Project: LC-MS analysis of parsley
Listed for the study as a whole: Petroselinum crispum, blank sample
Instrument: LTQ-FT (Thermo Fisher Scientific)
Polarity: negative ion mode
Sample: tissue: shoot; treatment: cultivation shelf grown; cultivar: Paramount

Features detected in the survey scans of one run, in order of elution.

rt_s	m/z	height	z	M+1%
3225	863.3340	6.8e4	1	43
3225	877.2770	6.1e4	1	43
3225	795.1782	4.4e4	1	46
3228	813.2241	2.3e4	1	42
3230	653.1506	1.1e5	1	35
3230	437.2391	5.0e4	1	21
3232	579.2295	8.1e4	1	27
3234	688.1822	2.2e4	2	90
3236	617.2614	4.7e4	1	40
3236	805.7208	4.5e4	1	17
3236	733.2346	2.3e4	1	38
3239	659.2721	2.3e4	1	41
3241	495.2447	3.0e4	1	23
3241	679.1879	2.8e4	1	30
3246	651.3227	4.9e4	1	34
3246	771.3807	2.5e4	1	53
3248	993.3618	7.9e4	1	45
3253	509.2240	6.0e4	1	24
3253	471.1871	2.4e4	1	22
3255	577.2866	7.0e4	1	29
3255	517.1927	5.1e4	1	23
3257	481.2291	3.9e4	1	23
3257	1095.3937	2.4e4	1	64
3257	551.3439	2.4e4	1	32
3267	669.1460	2.8e4	1	34
3271	1021.3196	9.0e4	1	47
3271	1025.2932	4.8e4	1	48
3271	551.2135	2.9e4	1	26
3273	807.2372	3.3e4	1	38
3273	683.1609	3.1e4	1	39
3273	575.2711	3.0e4	1	29
3275	371.1248	2.6e4	1	18
3279	1199.3478	2.8e4	1	64
3281	709.2712	2.4e4	1	34
3285	597.2551	6.3e4	1	36
3285	500.2349	6.1e4	1	24
3285	673.2512	4.3e4	1	32
3285	909.3770	4.0e4	1	52
3286	473.2158	2.8e4	1	18
3290	617.2614	5.2e4	1	31
3296	572.2561	4.2e4	1	26
3299	509.2604	9.8e4	1	25
3299	1125.4417	3.0e4	1	54
3302	1053.4216	2.7e4	1	41
3305	1003.2530	6.1e4	1	66
3305	957.3051	4.3e4	1	44
3305	731.1826	3.2e4	2	65
3305	557.1142	2.8e4	-	-
3305	1257.3925	2.2e4	1	69
3307	659.2557	2.4e4	1	40
3307	865.2205	2.3e4	1	33
3307	614.1886	2.2e4	-	-
3309	560.1377	4.4e4	-	-
3311	1089.4215	7.2e4	1	62
3311	836.7012	4.7e4	1	25
3311	557.1393	2.6e4	-	-
3311	614.1690	2.5e4	-	-
3311	690.9377	2.4e4	-	-
3311	945.2141	2.2e4	-	-
3311	469.1505	2.2e4	1	35
3312	558.1226	2.6e4	-	-
3314	745.2353	7.9e4	1	31
3314	557.1152	2.7e4	-	-
3314	1208.2840	2.3e4	1	47
3316	739.2093	2.1e4	-	-
3320	836.1998	6.2e4	1	37
3320	1118.2781	5.3e4	-	-
3320	953.2739	3.0e4	1	54
3321	1007.3783	5.1e4	1	52
3321	1207.2804	3.3e4	-	-
3321	691.1519	2.9e4	-	-
3321	690.9519	2.1e4	-	-
3323	495.2450	5.1e4	1	23
3323	829.2205	4.2e4	-	-
3323	591.3386	3.2e4	1	33
3325	559.1452	8.0e4	1	30
3327	437.2392	9.3e4	1	25
3328	909.3778	4.6e4	1	52
3328	943.2678	3.7e4	1	56
3330	837.2466	3.8e4	1	45
3335	659.2721	3.8e4	1	37
3337	509.2602	5.8e4	1	20
3339	572.2561	2.4e4	1	31
3341	819.2350	8.4e4	1	39
3341	1201.3640	5.1e4	1	59
3341	909.4346	3.1e4	1	45
3343	837.4127	2.5e4	1	42
3345	979.3473	3.1e4	1	57
3347	799.3401	8.4e4	1	40
3347	401.1818	8.1e4	1	29
3347	355.1763	5.7e4	1	16
3347	829.2199	3.6e4	-	-
3349	399.1662	3.7e4	1	25
3350	1245.4421	7.0e4	1	64
3350	653.1281	2.3e4	1	51
3352	637.1535	2.8e4	-	-
3352	1269.3058	2.7e4	1	93
3354	749.1943	2.5e4	-	-
3354	871.3041	2.4e4	1	60
3356	614.1639	6.7e4	-	-
